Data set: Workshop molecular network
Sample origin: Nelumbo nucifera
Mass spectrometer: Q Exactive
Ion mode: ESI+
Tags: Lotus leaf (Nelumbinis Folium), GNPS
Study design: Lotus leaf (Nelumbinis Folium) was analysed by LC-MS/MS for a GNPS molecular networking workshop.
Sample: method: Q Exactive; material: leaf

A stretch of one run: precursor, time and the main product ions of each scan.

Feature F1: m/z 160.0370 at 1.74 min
mz,intensity
160.037,19
133.035,8
131.019,3
117.051,7
116.047,100
114.040,10
113.008,3
100.025,6
82.014,10

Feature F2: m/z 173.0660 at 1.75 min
mz,intensity
161.029,27
159.050,35
146.028,9
145.034,24
143.019,46
142.034,10
133.034,8
131.055,8
131.019,8
128.019,100
119.019,36
112.967,9
110.009,35
105.003,7
101.009,20
100.025,10
96.972,8
86.993,8

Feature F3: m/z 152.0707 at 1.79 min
mz,intensity
152.070,35
137.029,9
121.016,23
120.020,19
119.019,100
105.040,12
103.006,12
102.009,9
101.009,53
91.024,18
88.991,10
88.953,16
86.993,23
84.960,23
73.014,20
70.981,34
68.983,31
56.965,17

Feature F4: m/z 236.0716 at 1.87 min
mz,intensity
223.027,9
208.996,6
204.055,10
203.052,100
190.986,9
177.007,6
162.991,8
158.996,10
149.011,11
144.981,18
128.986,6
116.986,7
100.991,7
98.976,19
98.919,7
90.977,6
84.960,23
56.965,12

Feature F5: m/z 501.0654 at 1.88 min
mz,intensity
403.050,64
401.035,28
385.040,44
379.053,20
362.043,33
361.040,100
360.028,14
359.025,24
326.035,21
325.031,96
324.019,20
323.016,40
199.021,22
181.010,15
160.036,32
96.922,12
90.977,13
80.948,22

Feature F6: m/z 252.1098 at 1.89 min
mz,intensity
252.109,21
236.083,27
220.085,24
219.080,73
216.123,25
215.139,14
198.112,18
192.089,20
191.085,100
191.022,18
175.027,11
149.011,32
145.016,16
131.001,28
98.984,20
98.975,15
84.960,13
72.081,65

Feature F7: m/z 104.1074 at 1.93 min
mz,intensity
104.107,100
91.024,1
89.009,1
88.991,1
87.044,3
86.060,1
84.960,6
73.014,2
71.952,1
71.030,1
70.998,5
70.981,10
69.034,1
68.983,1
60.081,19
58.998,1
58.066,1
56.965,6

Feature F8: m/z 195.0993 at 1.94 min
mz,intensity
193.105,8
177.006,7
161.029,5
149.972,10
149.046,5
149.030,11
149.012,23
134.996,9
131.961,13
131.002,23
117.946,11
116.986,41
110.976,5
99.935,9
98.976,100
84.960,14
64.978,6
56.966,12

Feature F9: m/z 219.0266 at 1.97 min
mz,intensity
203.052,59
191.086,31
187.044,10
173.065,11
161.092,14
161.029,9
160.084,17
158.996,19
146.069,26
133.037,43
117.042,19
116.986,16
98.976,74
90.977,100
84.960,27
82.945,26
80.948,10
56.965,10

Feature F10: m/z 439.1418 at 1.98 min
mz,intensity
439.147,100
307.113,3
278.093,2
277.117,1
277.089,19
270.075,2
246.949,1
237.029,2
234.949,2
203.053,1
164.920,2
107.967,2
106.951,3
98.919,3
96.922,3
90.977,9
82.945,1
80.948,4

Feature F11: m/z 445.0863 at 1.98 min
mz,intensity
279.038,66
265.022,50
249.028,40
237.028,27
231.017,17
219.017,100
205.001,15
189.007,38
177.007,17
174.990,17
174.938,13
170.996,49
158.996,65
144.980,15
106.951,26
98.976,11
90.977,20
80.948,20

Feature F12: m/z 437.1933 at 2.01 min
mz,intensity
437.192,21
279.039,20
277.089,85
237.027,18
234.949,16
220.935,15
219.017,37
189.006,15
170.996,18
164.920,31
158.997,24
107.967,25
106.950,16
98.919,18
96.922,55
90.977,100
82.945,14
80.948,36
